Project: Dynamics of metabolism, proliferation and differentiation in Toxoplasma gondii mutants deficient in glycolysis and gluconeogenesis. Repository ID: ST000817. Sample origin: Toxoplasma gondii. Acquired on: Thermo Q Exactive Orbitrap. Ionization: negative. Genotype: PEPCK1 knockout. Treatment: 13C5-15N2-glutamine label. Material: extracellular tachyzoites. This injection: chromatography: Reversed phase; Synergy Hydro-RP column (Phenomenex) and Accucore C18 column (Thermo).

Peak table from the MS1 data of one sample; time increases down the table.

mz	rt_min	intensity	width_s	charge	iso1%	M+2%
134.048	16.95	6.6e4	3	-	-	-
622.354	16.95	6.4e4	3	-	-	-
189.076	16.95	6.1e4	2	-	-	-
782.494	16.96	6.4e4	3	-	-	-
763.466	16.96	6.3e4	6	-	-	-
153.091	16.96	6.4e4	5	-	-	-
668.393	16.96	1.6e5	9	-	-	-
451.291	16.96	1.3e5	8	-	-	-
295.227	16.97	1.7e5	30	-	-	-
253.144	16.97	7.7e4	2	-	-	-
209.081	16.97	6.8e4	3	-	-	-
576.357	16.97	6.4e4	4	-	-	-
787.484	16.97	1.1e5	16	-	-	-
861.549	16.97	8.7e4	7	-	-	-
723.507	16.97	6.7e4	3	-	-	-
798.525	16.98	1.0e5	12	-	-	-
219.087	16.98	9.0e4	7	-	-	-
707.382	16.98	8.7e4	9	-	-	-
806.587	16.98	7.3e4	2	-	-	-
129.018	16.99	3.4e5	3	-	-	-
396.258	16.99	1.5e5	7	-	-	-
249.807	16.99	7.5e4	5	-	-	-
747.518	16.99	3.4e5	13	-	-	-
619.354	16.99	2.8e5	10	-	-	-
642.361	16.99	2.6e5	5	1	36	-
732.544	16.99	1.7e5	10	-	-	-
580.316	16.99	1.3e5	10	-	-	-
811.531	16.99	1.3e5	7	1	61	-
745.556	16.99	1.2e5	10	-	-	-
864.497	16.99	9.7e4	10	-	-	-
885.549	16.99	9.4e4	3	-	-	-
432.182	16.99	8.5e4	9	-	-	-
853.500	16.99	6.8e4	3	-	-	-
830.591	17.00	2.8e5	12	-	-	-
773.533	17.00	2.4e5	16	-	-	-
887.564	17.00	2.3e5	9	-	-	-
859.688	17.00	2.1e5	12	-	-	-
691.510	17.00	1.8e5	12	-	-	-
692.619	17.00	1.8e5	7	-	-	-
745.502	17.00	1.7e5	16	1	55	-
805.579	17.00	1.4e5	9	-	-	-
621.304	17.00	1.0e5	7	-	-	-
692.458	17.00	9.0e4	9	-	-	-
863.564	17.00	2.1e5	8	-	-	-
419.282	17.01	3.0e5	11	-	-	-
717.472	17.01	1.8e5	5	-	-	-
431.193	17.01	1.4e5	9	-	-	-
896.440	17.01	1.0e5	5	-	-	-
448.259	17.01	9.4e4	5	-	-	-
595.966	17.01	7.7e4	9	-	-	-
645.437	17.01	6.3e4	9	-	-	-
144.990	17.01	6.3e4	1	-	-	-
164.927	17.01	1.5e5	12	-	-	-
174.886	17.01	9.4e4	12	-	-	-
625.335	17.01	8.8e4	6	-	-	-
387.114	17.02	1.4e5	11	-	-	-
333.263	17.02	1.1e5	7	-	-	-
857.610	17.02	6.2e4	3	-	-	-
437.310	17.02	6.0e4	3	-	-	-
804.575	17.02	2.5e5	11	-	-	-
810.528	17.02	2.4e5	7	-	-	-
858.677	17.02	2.3e5	7	-	-	-
691.455	17.02	2.2e5	13	-	-	-
756.479	17.02	1.6e5	7	-	-	-
778.559	17.02	1.4e5	11	-	-	-
860.693	17.02	1.3e5	6	-	-	-
852.497	17.02	1.3e5	9	-	-	-
786.524	17.02	1.2e5	4	-	-	-
797.513	17.02	1.2e5	10	-	-	-
690.604	17.02	9.1e4	3	-	-	-
669.396	17.02	7.7e4	2	-	-	-
635.320	17.02	7.3e4	7	-	-	-
776.480	17.02	6.8e4	2	-	-	-
658.438	17.02	6.8e4	2	-	-	-
782.495	17.02	6.7e4	3	-	-	-
799.528	17.02	6.6e4	4	-	-	-
906.469	17.03	1.4e5	6	1	49	-
864.568	17.03	1.0e5	6	-	-	-
974.457	17.03	7.1e4	5	-	-	-
838.482	17.03	3.1e5	10	1	49	-
818.591	17.03	1.2e5	4	-	-	-
831.659	17.03	9.9e4	10	-	-	-
647.320	17.03	6.9e4	1	-	-	-
249.807	17.03	6.6e4	2	-	-	-
621.353	17.04	1.3e5	10	-	-	-
125.023	17.04	1.5e5	51	-	-	-
284.114	17.05	1.2e5	6	-	-	-
170.089	17.05	1.0e5	9	-	-	-
423.294	17.05	8.3e4	4	-	-	-
134.048	17.05	6.9e4	3	-	-	-
697.373	17.05	2.0e5	12	1	57	-
667.307	17.05	9.0e4	3	-	-	-
370.130	17.05	8.7e4	4	-	-	-
474.286	17.05	6.9e4	10	-	-	-
205.050	17.05	6.2e4	2	-	-	-
157.086	17.05	3.2e5	66	-	-	-
199.097	17.05	2.8e5	53	-	-	-
437.114	17.05	1.8e5	22	-	-	-
233.102	17.05	1.6e5	10	-	-	-
167.034	17.05	1.5e5	61	-	-	-
